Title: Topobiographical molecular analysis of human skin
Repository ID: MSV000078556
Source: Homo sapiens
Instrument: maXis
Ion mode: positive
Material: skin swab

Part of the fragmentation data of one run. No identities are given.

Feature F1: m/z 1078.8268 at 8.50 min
TALL (> 25 %): [1078.8193]
MEDIUM (5–25 %): [173.1513]
SHORT (≤ 5 %): [115.1100,231.1928,117.0898,1062.7942,289.2353,347.2794,523.3734,1061.7809,291.2121,292.2211,463.3695,232.1977,1058.7758,1069.1259,1074.0396,159.1401,348.2809,505.3373,1069.6655,200.8733,116.1118,215.1598,937.9225,1066.0623,118.0932,279.0868,655.8503,115.0750,423.3354,233.1712,405.3143,521.3915,1075.0129]

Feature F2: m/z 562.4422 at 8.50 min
TALL (> 25 %): [562.4387,553.9224]
MEDIUM (5–25 %): [559.8927,554.4265,173.1540,558.8945,560.3660,251.1843,550.3744,539.9034,554.9308,441.8279,557.0134,249.1509,117.0933,338.7168,399.8081,247.0516,280.6900,291.2122,231.0539,313.7325,542.9005,115.1058,241.2147,363.9991,551.3800,517.6032,521.4415,551.8759]

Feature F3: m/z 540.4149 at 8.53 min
TALL (> 25 %): [173.1526,540.4118,115.1109,269.7177,298.7362,214.1514,117.0901]
MEDIUM (5–25 %): [231.1945,233.1743,270.2214,243.1743,174.1546,175.1314,272.1951,406.3260,241.1998,299.2421,309.2256,327.7575,301.2133,330.2372,347.2763,538.4208,289.2370,299.7422,185.1311,270.7126,328.2622,203.1736,116.1161,249.2055,244.1764,115.0744]

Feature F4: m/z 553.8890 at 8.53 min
TALL (> 25 %): [551.4049,550.9041,553.8817,551.9048,542.8906]
MEDIUM (5–25 %): [214.1536,173.1514,243.1763,542.3905,543.3919,231.1938,115.1101,272.1958,301.2171,330.2316]
SHORT (≤ 5 %): [174.1543,185.1298,543.8914,175.1308,545.3735,487.3179,369.2579,485.3396,301.7204,429.2827,232.1957]

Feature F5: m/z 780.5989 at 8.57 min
TALL (> 25 %): [780.5930]
MEDIUM (5–25 %): [115.1136,175.1297,125.9348,233.1726,298.7354,174.1530,564.5049,173.1548,427.3025,751.8959,174.9331,185.9429,291.2155,371.1007,115.0710,232.0860,253.1264,366.1460,772.0632,679.4639,778.5972]

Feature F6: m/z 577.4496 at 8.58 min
TALL (> 25 %): [577.4431,568.9341]
MEDIUM (5–25 %): [569.4374,115.1100,269.7136,243.1748,571.4078,337.1046,272.2049,365.1330,569.9287,277.9224,329.7545,332.2177,366.1355,116.1151,124.0763,202.8734,214.1550,107.9660,129.9872,241.1964,249.2202,327.7592,330.7336,231.1931,289.2213,370.2735,439.2035,191.9246,228.1680,291.2162,298.7454,332.1815,347.2895,575.4498]

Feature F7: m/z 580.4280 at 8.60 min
TALL (> 25 %): [580.4233,578.4443,577.9530,577.4461,568.9295,569.4350]
MEDIUM (5–25 %): [571.4146,269.7213,572.9201,569.9420,298.7419,572.4188,289.2314,295.1857,347.2673,208.9155,221.1326,386.3048,414.2802,219.2092,299.7393,356.3512,368.0427,570.9374,249.1029,570.4449,173.1497,365.2836,400.8467,537.8217,116.1140,232.1974,234.1986,243.1827,273.2062]

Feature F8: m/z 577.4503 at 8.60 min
TALL (> 25 %): [577.4455,568.9311,569.4331]
MEDIUM (5–25 %): [233.1752,173.1508,571.4080,569.9330,115.1118,231.1931,572.4263,337.1000,117.0907,232.1947]
SHORT (≤ 5 %): [269.7105,571.9127,298.7403,272.1940,203.1651,474.3415,175.1334,185.1313,241.2020,270.2140,339.7538,357.2780,415.8557,481.4912,213.1698,270.7241,394.7913,575.8788,212.1926,215.1628,569.0148]

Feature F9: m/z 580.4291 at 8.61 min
TALL (> 25 %): [577.9474,580.4257,577.4472,578.4459,568.9337,569.4341]
MEDIUM (5–25 %): [115.1098,173.1516,571.4122,569.9366,570.9371,115.0729,233.1738,174.1588,571.9095,347.2671,231.1978,250.2034,357.7674,270.2108,336.7773,539.9147,577.3780,111.8835,118.0954,272.1960,290.2349,301.2158,150.0268]

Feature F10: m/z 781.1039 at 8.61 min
TALL (> 25 %): [781.0964]
MEDIUM (5–25 %): [117.0882,173.1509,175.1337,200.1329,177.1381,231.1942,225.1239,270.2206,775.5806,772.5887,644.0761,115.1082,309.1224,325.9421,413.8876,558.9015,145.1241,251.1813,582.4099,778.0576,242.0059,265.9659,320.8473,485.3294,516.1208,475.1212,521.7640,541.8773,715.6152,753.2747,773.0770]

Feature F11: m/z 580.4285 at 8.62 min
TALL (> 25 %): [580.4245,577.9483,577.4480,569.4353,578.4505,568.9335]
MEDIUM (5–25 %): [173.1504,571.4116,569.9387,231.1933,571.9124,115.1115,117.0895,269.7203,572.4066,369.2589,233.1718,272.1985,405.3272,298.7390,243.1745]
SHORT (≤ 5 %): [214.1593,407.3050,570.4370,289.2356,241.1989,309.2219,301.2153,299.2414,327.7567]

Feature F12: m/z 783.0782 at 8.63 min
TALL (> 25 %): [780.5908,781.0946,783.0765]
MEDIUM (5–25 %): [233.1728,173.1512,117.0909,337.1036,115.1151,365.1398,231.1957,356.7717,272.1967,443.3214,215.0637,371.2344,241.1871,348.3722,560.4210,722.8724,781.1998,290.2501,371.2612,775.0439,781.0158,99.0804,243.9460,272.1458,361.9274,423.3305,781.3222,175.1316,269.7307,346.7858,421.3432,427.2979,445.3078]

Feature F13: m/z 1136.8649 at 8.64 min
TALL (> 25 %): [1136.8630]
MEDIUM (5–25 %): [446.8153,231.1962,582.3909,756.6237,894.8692,900.7609,1009.9976]
SHORT (≤ 5 %): [238.1707,651.3678,773.6962,1019.9674,1119.8269]

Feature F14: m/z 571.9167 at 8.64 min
TALL (> 25 %): [569.4354,173.1533,568.9276,115.1101,231.1941,569.9350,117.0882,272.1971]
MEDIUM (5–25 %): [309.2254,299.2408,269.7159,241.1961,298.7365,571.9216,328.2670,175.1300,185.1341,233.1720,289.2329,405.3222,174.1551,270.2191,327.7545,243.1718,427.2991,193.1452,214.1532,463.3598,429.2838,453.8442,251.1830,561.3892,327.2429,456.3211]

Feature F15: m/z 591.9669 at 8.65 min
TALL (> 25 %): [591.9620,582.9500]
MEDIUM (5–25 %): [583.9443,588.4085,590.3956,590.4650,583.4533,365.1380,588.8806,569.4389,588.9203,589.4081,332.1199,589.3759,162.8734,589.9210,240.9865,282.2947,370.7978,583.1877,586.4186,589.7136,307.1089,173.1468,487.8776,579.8890,336.2596,463.3600,570.4197,337.0911,406.3250,451.3529]

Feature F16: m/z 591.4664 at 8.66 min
TALL (> 25 %): [591.4600]
MEDIUM (5–25 %): [582.9492,588.4203,588.9105,589.3962,173.1521,587.9124,117.0868,579.8901,583.9534]
SHORT (≤ 5 %): [588.7426,583.4512,568.9340,589.8797,583.1964,589.9232,161.0767,231.1948,234.9992,299.2385,312.7471,422.8376,464.7855,589.7638,241.0448,346.8038,347.2742,579.3959,313.2641,348.2679,487.8900]

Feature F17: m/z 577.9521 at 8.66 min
TALL (> 25 %): [577.9471,568.9325,569.4340,173.1526]
MEDIUM (5–25 %): [571.4092,569.9357,115.1111,117.0898,231.1937,269.7175,571.9100,233.1736,298.7397,570.4328,327.7585,272.1955,175.1317,356.7821,572.4104]
SHORT (≤ 5 %): [270.2199,243.1739,301.2177,289.2342,232.1982,299.2404,214.1534,385.7993,347.2772,369.2569,241.1980,330.2385]

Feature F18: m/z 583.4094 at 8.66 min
TALL (> 25 %): [580.4248,580.9265,579.9234,583.4032]
MEDIUM (5–25 %): [581.4254,571.4089,173.1520,572.4136,571.9118,231.1946,115.1116,214.1528,243.1753,301.2165]
SHORT (≤ 5 %): [572.9141,117.0888,272.7023,272.1975,371.2433,429.2801,174.1572,573.4112,232.1970,255.1534,116.1131,301.7193,311.2161]

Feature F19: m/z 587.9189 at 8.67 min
TALL (> 25 %): [587.9144,579.9013,582.9503]
MEDIUM (5–25 %): [115.1108,231.1974,579.4032,583.9162,117.0915,569.4316,173.1499,586.0960,568.9294,458.3315,111.1171,582.1406,580.8875,107.9626,175.1300,317.6888,584.9550,251.1747,582.7308,132.9826]

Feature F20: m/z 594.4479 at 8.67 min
TALL (> 25 %): [591.9631,591.4642,592.4637,594.4408]
MEDIUM (5–25 %): [583.4426,583.9541,582.9566,173.1507,568.9303,591.3886,590.8967,571.4165,337.1038,115.1122,117.0885,301.2140,231.1963,296.8683,444.8836,250.1580,116.1160,177.1062,211.1020,571.9109,311.3142,511.3976,542.4006,569.9342,175.1326,362.8921,445.3030,482.3724,585.9429,592.3353]

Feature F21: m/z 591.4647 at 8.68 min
TALL (> 25 %): [591.4633]
MEDIUM (5–25 %): [582.9481,587.9149,588.9131,588.4113,583.4530,233.1757,580.4001,583.9574,589.4106,579.8966]
SHORT (≤ 5 %): [579.3907,173.1516,291.2296,547.8638,97.0995,272.1915,477.0037,588.8562,118.9677,243.1670,464.9015,589.9121,175.1327,269.7239,356.8315,243.1143]

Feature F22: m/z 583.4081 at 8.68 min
TALL (> 25 %): [580.4260,579.9244,580.9280,583.4056]
MEDIUM (5–25 %): [581.4271,571.9124,173.1525,214.1541,572.4120,571.4085,231.1931,243.1751,272.1959,185.1331]
SHORT (≤ 5 %): [115.1099,117.0894,572.9175,301.2155,573.4158,330.7411,330.2360,359.2578,174.1561,289.2365]

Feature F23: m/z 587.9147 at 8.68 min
TALL (> 25 %): [587.9089,579.3976]
MEDIUM (5–25 %): [582.9515,583.4558,173.1515,115.1103,584.4104,584.9565,584.9127,579.8992,580.7584,585.4196,231.1920,291.2092,585.4512,175.1319,233.1716,273.1304,324.8839,580.3942,309.1901,487.4205,579.0980,310.1998,327.7499,347.2862]

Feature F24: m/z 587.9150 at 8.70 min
TALL (> 25 %): [587.9119,582.9509,579.8927]
MEDIUM (5–25 %): [579.4006,583.4399,584.4113,233.1732,309.2059,173.1532,117.0903,365.1401,580.3933,289.2411,298.7415,339.7204,585.4481,249.2123,568.9354,583.0667,192.9420,214.1552,251.1587,581.4102,586.0894]

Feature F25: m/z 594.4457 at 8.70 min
TALL (> 25 %): [591.9627,591.4607,594.4397,592.4596]
MEDIUM (5–25 %): [583.4501,173.1518,231.1907,583.9524,582.9541,591.3881,559.9354]
SHORT (≤ 5 %): [365.1262,584.4556,592.5545,592.0400,416.3621,176.1628,269.7074,327.7659,570.4188,571.4084,117.0885,309.2199,174.1630,175.1273,290.2327,357.0641,592.2449,101.0971,340.9308,428.8356,591.8907]

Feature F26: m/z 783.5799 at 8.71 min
TALL (> 25 %): [781.0959,783.5696,780.5934,781.5950]
MEDIUM (5–25 %): [115.1087,117.0894,173.1535,269.7172,175.1333,772.5859,781.4637,115.0750,233.1779,539.3897,772.0648,601.6523,272.1913,780.1214,116.1160,339.2333,780.4927]
SHORT (≤ 5 %): [429.2740,287.8295,302.7133]

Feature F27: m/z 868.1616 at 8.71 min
TALL (> 25 %): [868.1609]
MEDIUM (5–25 %): [173.1499,231.1945,115.1094,117.0904,866.3195,159.1371,226.9470,232.2070,288.9268,424.3188,590.4109,217.1737,365.1283,463.3721,527.1270,264.1756,233.1723,798.7899,337.1034,582.4005,582.8942,866.5751,175.1301,488.3292,291.2253]

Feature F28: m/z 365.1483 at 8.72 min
TALL (> 25 %): [107.9668,199.0233,158.9641,305.9041,236.1649,351.1008]

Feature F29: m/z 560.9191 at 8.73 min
TALL (> 25 %): [173.1536,175.1314,117.0893,231.1938,291.2146,233.1734,349.2570]
MEDIUM (5–25 %): [203.1606,115.1101,465.3420,234.1726,289.2372,159.1380,407.2982,558.4087,176.1337,559.3672,292.2210,290.2314,231.1637,107.9664,251.1783,365.1154,405.3262,145.1194,174.1577,199.1723,425.3156,232.1928,273.2082,311.9289,116.1097,213.1118,350.2557,503.3509,173.1207]

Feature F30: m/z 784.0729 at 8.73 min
TALL (> 25 %): [781.0955,780.5931,781.5975,784.0737,173.1513,782.0960]
MEDIUM (5–25 %): [117.0875,175.1312,781.4980,116.1148,115.0751,115.1090,487.3261,371.2432,311.2224,772.0673,773.0873,574.9302,780.6851,204.1611,776.0518,781.2890,522.3730,733.4952,775.0478]

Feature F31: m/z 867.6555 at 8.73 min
TALL (> 25 %): [867.6566,173.1524,115.1116]
MEDIUM (5–25 %): [175.1343,231.1917,233.1756,319.1794,861.6340,137.1324,337.1352,263.2300,785.5628,347.2821,354.8628,365.1344,590.3829,771.5473,337.1096,446.3322,790.3289,118.0933,327.8330,745.9971,784.5433,158.9618,295.0696,337.0840,728.5605,799.7074,117.0886,658.6288,660.4669,819.5465,174.1542,226.9490]

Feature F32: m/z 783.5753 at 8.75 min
TALL (> 25 %): [781.0940,780.5926,783.5730,781.5927]
MEDIUM (5–25 %): [173.1526,117.0890,115.1107,231.1923,174.1546,175.1348,365.1328,503.3435,407.2989,772.5854,312.2273,427.2959,780.0854,157.1247,233.1734,366.1379,775.5614,137.1067]
SHORT (≤ 5 %): [145.1217,772.0582,781.4753,101.0965,546.5573,192.9442,236.1468,781.2609]

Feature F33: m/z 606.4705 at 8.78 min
TALL (> 25 %): [606.4675,597.9514]
MEDIUM (5–25 %): [173.1526,598.4619,241.2009,115.1083,600.9334,117.0915,243.1734,337.1017,327.7523,549.8297,599.9426,272.1917,285.8432,389.2685,294.2061,299.2404,316.9384,366.1476,599.4424,232.9012,251.1943,269.7174,307.7398,365.1191,521.1149,521.1967,598.9576,604.3069]
SHORT (≤ 5 %): [115.0750,270.2631,298.7350,370.0439,604.1135]

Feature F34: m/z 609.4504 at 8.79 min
TALL (> 25 %): [609.4444,606.4707,606.9659,607.4734,597.9545,598.4611]
MEDIUM (5–25 %): [600.4291,173.1526,600.9448,598.9526,291.2162,606.8629,231.2041,115.1129,531.5876,285.8231,272.1917,298.7522,214.1550,243.1672,301.7183,278.2141,327.7644,527.8628,606.0599,177.1196,261.2049,273.1963,452.8324,599.4707,385.7500,414.8266,601.9409]

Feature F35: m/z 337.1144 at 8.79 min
TALL (> 25 %): [107.9673,291.8883]

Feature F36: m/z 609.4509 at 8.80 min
TALL (> 25 %): [606.9694,606.4662,609.4464,607.4719]
MEDIUM (5–25 %): [598.4525,598.9583,600.4304,597.9547,231.1929,115.1108,173.1522,117.0906,233.1712,175.1301,601.4375,298.7389,600.9338,243.1752,599.9603,301.2234,269.8621,327.7525,269.7245]
SHORT (≤ 5 %): [600.8096,589.9226,426.3202,543.4242,606.6390]

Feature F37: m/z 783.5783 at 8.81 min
TALL (> 25 %): [781.0974,780.5929,783.5770,781.5959,173.1522]
MEDIUM (5–25 %): [117.0885,115.1120,772.0768,365.1320,233.1733,174.1559,232.1947]
SHORT (≤ 5 %): [159.1387,780.4219,781.5040,231.1946,781.8666,289.0217,487.3131,677.5131,723.6955,319.2467,492.1111,778.8766,780.7296,214.1509,329.2407,604.4114,607.1566,778.5235]

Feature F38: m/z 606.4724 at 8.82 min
TALL (> 25 %): [606.4675,597.9540]
MEDIUM (5–25 %): [598.4547,173.1521,598.9541,115.1105,117.0900,600.4272]
SHORT (≤ 5 %): [298.7393,233.1711,599.4561,289.2359,175.1303,269.7174,600.9274,272.1956,327.7606,231.1952,356.7806,116.1104,243.1736,301.2157,270.2207,601.4359,214.1519,291.2144,159.1398,347.2787,309.2268,371.2426,299.2348,184.8887,369.2609]

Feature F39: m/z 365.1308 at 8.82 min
TALL (> 25 %): [365.1328]
SHORT (≤ 5 %): [243.0951,133.0882,107.9653,145.0234,261.1020,347.2003,363.0476]

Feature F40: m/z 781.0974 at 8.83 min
TALL (> 25 %): [781.0920]
MEDIUM (5–25 %): [173.1525,117.0905,233.1716,231.1929,115.1096,772.5906,327.7621,772.0884]
SHORT (≤ 5 %): [175.1274,174.1551,311.2119,298.7441,447.2942,118.0961,269.7291,365.1330,619.4507,775.5712,232.1973,762.8429,778.5358,473.3589,157.1237,176.1313]
